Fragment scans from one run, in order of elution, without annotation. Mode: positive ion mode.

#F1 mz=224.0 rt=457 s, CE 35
Product m/z	Relative intensity
182.9	100
208.0	23
207.1	21
206.0	19
195.9	8
210.0	7
165.0	6
200.9	5
164.2	5
168.0	3
178.0	3
188.0	3
181.2	3
180.0	2

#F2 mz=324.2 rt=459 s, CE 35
Product m/z	Relative intensity
268.2	100
212.1	3

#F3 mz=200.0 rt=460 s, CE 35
Product m/z	Relative intensity
158.8	100
182.1	4

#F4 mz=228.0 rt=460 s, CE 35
Product m/z	Relative intensity
186.9	100
210.1	4
209.2	2

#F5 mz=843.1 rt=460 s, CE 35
Product m/z	Relative intensity
810.4	100
726.5	31

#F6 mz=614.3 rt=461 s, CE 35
Product m/z	Relative intensity
307.4	100
584.1	91
590.5	89
469.0	50
582.5	42
358.2	38
302.3	34
595.4	30
572.7	26
265.3	24
463.2	22
235.2	21
417.1	18
509.3	15
196.5	14

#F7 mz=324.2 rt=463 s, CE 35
Product m/z	Relative intensity
268.2	100
212.0	4

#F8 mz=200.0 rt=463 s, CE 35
Product m/z	Relative intensity
158.8	100
182.0	3

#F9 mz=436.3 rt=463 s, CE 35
Product m/z	Relative intensity
391.0	100
148.9	3
395.0	3
260.3	3
427.2	2

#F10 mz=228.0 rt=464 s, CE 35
Product m/z	Relative intensity
186.8	100
210.0	6
209.0	3

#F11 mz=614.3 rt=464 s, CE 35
Product m/z	Relative intensity
309.6	100
548.9	89
600.2	89
595.9	88
605.3	82
325.2	52
307.4	49
557.5	46
535.1	43
607.3	42
567.8	36
532.1	35
597.0	33
546.8	29
583.8	29
525.3	24
578.3	21
576.7	21
523.5	17
359.4	16
585.5	13
305.3	8

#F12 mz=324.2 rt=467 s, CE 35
Product m/z	Relative intensity
268.1	100
212.1	3

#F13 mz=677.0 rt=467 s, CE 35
Product m/z	Relative intensity
590.6	100
676.8	62
581.2	37
381.2	34
658.5	24
632.9	21

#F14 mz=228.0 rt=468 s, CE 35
Product m/z	Relative intensity
186.9	100
210.0	5
209.1	3

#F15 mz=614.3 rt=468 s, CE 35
Product m/z	Relative intensity
307.5	100
597.0	55
568.3	43
447.8	42
308.1	29
571.8	29
569.0	27
335.4	24
263.1	22
309.6	17
595.6	16
547.6	15
221.0	15
578.0	14
227.2	12
176.8	10
491.7	7
415.4	6
205.0	6

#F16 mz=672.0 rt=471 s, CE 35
Product m/z	Relative intensity
628.4	100
635.3	81
665.1	67
653.9	62
567.2	50
627.4	29
591.1	12
347.3	11
226.7	7

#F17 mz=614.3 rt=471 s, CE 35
Product m/z	Relative intensity
596.2	100
299.1	51
429.2	31
474.3	24
602.5	23
327.3	20
555.1	18
457.5	17
371.4	16
307.4	14
265.0	14
578.6	13
597.3	9
517.6	8
227.5	7
349.4	7
586.5	7
356.1	6
569.5	5

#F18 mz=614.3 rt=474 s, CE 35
Product m/z	Relative intensity
596.2	100
568.9	64
307.6	53
577.8	51
581.8	45
305.3	38
592.0	34
535.0	25
544.5	21
283.3	20
573.0	20
587.5	18
353.0	16
420.4	13
416.0	13
458.1	11
205.1	10
308.8	9
399.4	9
597.2	8
593.7	6

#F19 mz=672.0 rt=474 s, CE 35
Product m/z	Relative intensity
488.4	100
592.6	61
651.5	59
455.5	57
636.4	50
566.9	49
654.2	19
643.0	14

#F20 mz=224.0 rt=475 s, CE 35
Product m/z	Relative intensity
182.9	100
208.0	24
207.0	23
206.1	16
196.1	6
200.8	5
165.1	4
178.1	3
176.1	3
195.3	2

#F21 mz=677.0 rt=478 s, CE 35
Product m/z	Relative intensity
641.3	100
658.9	94
665.6	60
636.0	43
651.7	23
600.0	22
658.0	18

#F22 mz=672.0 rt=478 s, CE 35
Product m/z	Relative intensity
653.8	100
626.0	48
663.2	42
508.4	37
574.1	32
654.5	30
601.9	20
635.8	19
646.6	17
507.2	16
335.6	14
281.3	11

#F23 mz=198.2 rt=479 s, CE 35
Product m/z	Relative intensity
82.9	100
97.0	71
106.9	70
121.0	57
80.9	51
99.9	45
94.9	44
180.0	43
68.9	43
93.0	43
113.9	38
128.0	36
110.9	33
125.0	27
96.4	22
78.9	21
86.0	21
135.1	17
156.9	17
71.9	17
109.0	15
66.8	13
163.2	13
156.0	11
180.9	11
124.0	8
123.0	8
70.9	8

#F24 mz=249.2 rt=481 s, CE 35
Product m/z	Relative intensity
172.9	100
114.9	33
231.0	16
116.9	11
174.9	9
100.9	4
203.0	4
193.1	3
221.0	2
207.9	2
159.1	2
206.9	2

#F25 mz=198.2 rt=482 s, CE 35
Product m/z	Relative intensity
96.9	100
82.9	81
95.0	48
106.9	48
68.9	45
80.8	41
121.0	39
180.1	38
111.0	33
93.0	32
85.9	27
114.0	25
156.1	25
71.9	22
124.9	22
128.2	20
100.0	20
78.9	19
156.9	16
109.0	16
66.9	14
163.1	14
110.1	14
124.0	12
135.3	11
181.1	11
142.0	10
85.0	10

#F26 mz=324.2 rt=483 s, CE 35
Product m/z	Relative intensity
269.1	100
268.1	53
288.8	5
307.0	5
213.1	3

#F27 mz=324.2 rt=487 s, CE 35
Product m/z	Relative intensity
268.1	100
212.1	4

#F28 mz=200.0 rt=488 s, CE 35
Product m/z	Relative intensity
158.8	100
182.0	5

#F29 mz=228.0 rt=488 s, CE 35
Product m/z	Relative intensity
186.9	100
210.0	3
204.6	2

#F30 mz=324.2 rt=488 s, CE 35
Product m/z	Relative intensity
269.2	100
268.1	36
288.9	6
307.1	5
213.1	2

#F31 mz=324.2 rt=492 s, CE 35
Product m/z	Relative intensity
268.2	100
212.1	3

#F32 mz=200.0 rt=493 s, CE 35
Product m/z	Relative intensity
158.9	100
182.1	3
176.7	2

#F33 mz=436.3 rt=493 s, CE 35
Product m/z	Relative intensity
391.0	100
149.0	5
395.0	3
260.3	2

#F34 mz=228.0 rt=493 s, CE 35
Product m/z	Relative intensity
186.8	100
210.0	4

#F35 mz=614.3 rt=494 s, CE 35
Product m/z	Relative intensity
565.5	100
597.3	74
614.6	63
464.5	63
307.6	45
558.2	42
487.3	36
516.1	36
573.1	35
586.3	32
462.4	32
333.6	28
176.0	27
358.3	23
596.0	22
567.3	22
279.0	16
306.2	12
350.4	11
371.4	8

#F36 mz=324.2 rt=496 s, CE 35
Product m/z	Relative intensity
268.1	100
212.2	3

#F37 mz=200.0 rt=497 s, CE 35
Product m/z	Relative intensity
158.8	100
182.1	4
176.8	2

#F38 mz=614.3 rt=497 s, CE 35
Product m/z	Relative intensity
596.1	100
307.3	86
593.6	54
597.4	35
418.1	32
612.5	26
357.1	21
177.0	13
221.2	13
349.2	11
567.7	7

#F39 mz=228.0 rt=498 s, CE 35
Product m/z	Relative intensity
187.0	100
210.0	4
209.1	2

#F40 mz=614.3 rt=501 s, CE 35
Product m/z	Relative intensity
265.0	100
526.2	74
307.5	69
595.7	66
577.5	65
487.9	58
568.0	56
572.8	43
597.3	34
329.2	34
341.3	25
374.7	20

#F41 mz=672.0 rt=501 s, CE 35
Product m/z	Relative intensity
663.1	100
625.7	55
613.0	46
323.3	45
517.4	29
630.4	16
653.8	14

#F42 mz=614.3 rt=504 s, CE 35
Product m/z	Relative intensity
596.2	100
566.9	73
397.2	73
605.2	67
592.9	62
569.0	46
308.4	45
456.2	41
486.1	39
568.1	38
571.8	38
597.5	32
349.3	29
575.3	23
584.7	22
490.8	20
591.1	18
578.6	16
359.2	12
455.2	11
418.8	8
307.7	7

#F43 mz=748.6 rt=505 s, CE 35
Product m/z	Relative intensity
730.3	100
693.9	68
719.3	34
690.9	16
726.4	10

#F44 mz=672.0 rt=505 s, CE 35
Product m/z	Relative intensity
653.2	100
592.2	26
419.5	23
662.9	19
324.4	19
654.9	18
654.0	17
662.3	17
310.0	14
565.9	7
626.1	7
384.2	5
416.3	5
327.1	4
491.2	4
635.6	3
309.0	3

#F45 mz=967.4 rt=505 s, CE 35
Product m/z	Relative intensity
887.6	100

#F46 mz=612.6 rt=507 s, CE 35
Product m/z	Relative intensity
594.9	100
602.4	66
514.0	52
596.3	51
476.4	50
567.0	47
381.2	43
414.8	40
589.3	37
524.3	26
612.5	24
481.3	21
552.2	18
305.1	15
549.5	15
268.7	13
550.8	12
312.3	8
355.0	7
463.3	6

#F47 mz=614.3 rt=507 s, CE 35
Product m/z	Relative intensity
590.3	100
307.3	91
596.4	69
597.4	54
323.0	54
333.3	54
583.5	51
560.1	44
416.3	40
306.5	37
265.1	31
455.3	29
371.5	22
249.8	10

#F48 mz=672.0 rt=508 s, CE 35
Product m/z	Relative intensity
566.7	100
608.8	92
617.2	68
591.9	47
655.0	47
585.7	43
613.1	31
611.0	27
627.6	27
497.5	25
419.1	24
631.0	22
509.8	19
607.7	10

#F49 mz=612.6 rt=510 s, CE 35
Product m/z	Relative intensity
595.2	100
586.6	42
571.6	40
533.0	34
230.0	29
429.5	28
301.1	19
574.0	15
549.7	14
568.4	14
372.8	12
255.7	12
356.8	11
244.1	10

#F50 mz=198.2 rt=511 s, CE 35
Product m/z	Relative intensity
97.0	100
82.9	97
107.0	69
121.0	60
68.8	53
80.9	53
95.0	52
92.9	44
180.0	44
111.0	42
114.0	34
85.9	30
125.0	29
99.9	28
78.8	28
128.0	28
135.0	23
163.2	21
108.9	16
156.0	16
66.9	16
142.0	16
71.9	15
138.0	15
156.9	14
85.0	14
81.8	13
90.8	12

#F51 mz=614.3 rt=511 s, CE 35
Product m/z	Relative intensity
568.1	100
466.0	85
585.4	79
534.7	78
529.6	64
412.1	60
597.6	57
601.1	50
593.9	49
367.2	33
577.7	23
341.2	17
549.3	14

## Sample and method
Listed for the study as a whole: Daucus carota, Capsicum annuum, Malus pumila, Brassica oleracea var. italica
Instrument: LTQ-FT (Thermo Fisher Scientific)
Sample: tissue: peeled fruit; isolate: KDRI2022_SE62_KP011; organism: Citrus sinensis
Project: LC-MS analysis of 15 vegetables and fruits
